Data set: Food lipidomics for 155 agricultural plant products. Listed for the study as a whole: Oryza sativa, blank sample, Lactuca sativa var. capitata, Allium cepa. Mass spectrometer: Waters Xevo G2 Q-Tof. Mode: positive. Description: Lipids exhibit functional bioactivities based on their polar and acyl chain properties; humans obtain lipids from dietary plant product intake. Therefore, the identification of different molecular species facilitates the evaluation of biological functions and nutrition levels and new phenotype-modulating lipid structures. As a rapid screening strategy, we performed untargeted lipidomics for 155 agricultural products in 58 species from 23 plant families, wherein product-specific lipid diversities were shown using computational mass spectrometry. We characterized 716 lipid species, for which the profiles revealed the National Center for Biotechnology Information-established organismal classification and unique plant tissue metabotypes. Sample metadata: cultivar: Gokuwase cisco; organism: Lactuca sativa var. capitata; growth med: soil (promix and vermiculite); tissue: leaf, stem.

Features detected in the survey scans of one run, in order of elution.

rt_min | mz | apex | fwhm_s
1.88 | 615.4048 | 9.5e2 | 5
1.88 | 999.2939 | 6.0e2 | 3
1.88 | 999.0682 | 5.8e2 | 1
1.89 | 355.2837 | 7.8e2 | 4
1.89 | 181.1243 | 6.1e2 | 3
1.89 | 614.2367 | 5.0e2 | 4
1.89 | 603.4332 | 4.9e2 | 2
1.89 | 197.0023 | 2.8e2 | 2
1.90 | 616.4160 | 5.5e2 | 12
1.90 | 170.1310 | 5.4e2 | 2
1.90 | 690.5016 | 4.7e2 | 2
1.90 | 344.3108 | 5.3e2 | 3
1.90 | 375.2572 | 5.0e2 | 1
1.90 | 534.3636 | 4.2e2 | 3
1.91 | 633.4141 | 8.4e2 | 2
1.91 | 190.9577 | 6.2e2 | 3
1.91 | 349.2742 | 6.1e2 | 3
1.91 | 188.9577 | 8.1e2 | 2
1.91 | 147.9312 | 7.0e2 | 3
1.91 | 181.1219 | 5.7e2 | 12
1.92 | 585.4405 | 8.5e2 | 2
1.92 | 188.9598 | 9.0e2 | 2
1.92 | 335.2636 | 5.9e2 | 2
1.92 | 522.3616 | 5.3e2 | 3
1.92 | 155.9761 | 3.5e2 | 2
1.93 | 149.9325 | 8.1e2 | 7
1.93 | 498.3395 | 6.4e2 | 2
1.93 | 520.3404 | 4.7e2 | 4
1.93 | 349.2508 | 4.2e2 | 3
1.93 | 147.9347 | 4.0e2 | 3
1.93 | 149.9292 | 9.7e2 | 5
1.93 | 190.9593 | 6.5e2 | 2
1.93 | 1133.2973 | 3.2e2 | 3
1.94 | 375.2506 | 1.1e3 | 2
1.94 | 602.4227 | 7.5e2 | 2
1.95 | 335.2505 | 9.6e2 | 7
1.95 | 182.9827 | 3.1e2 | 3
1.96 | 993.3302 | 5.0e2 | 5
1.96 | 1327.1006 | 4.1e2 | 4
1.96 | 1018.5344 | 3.9e2 | 4
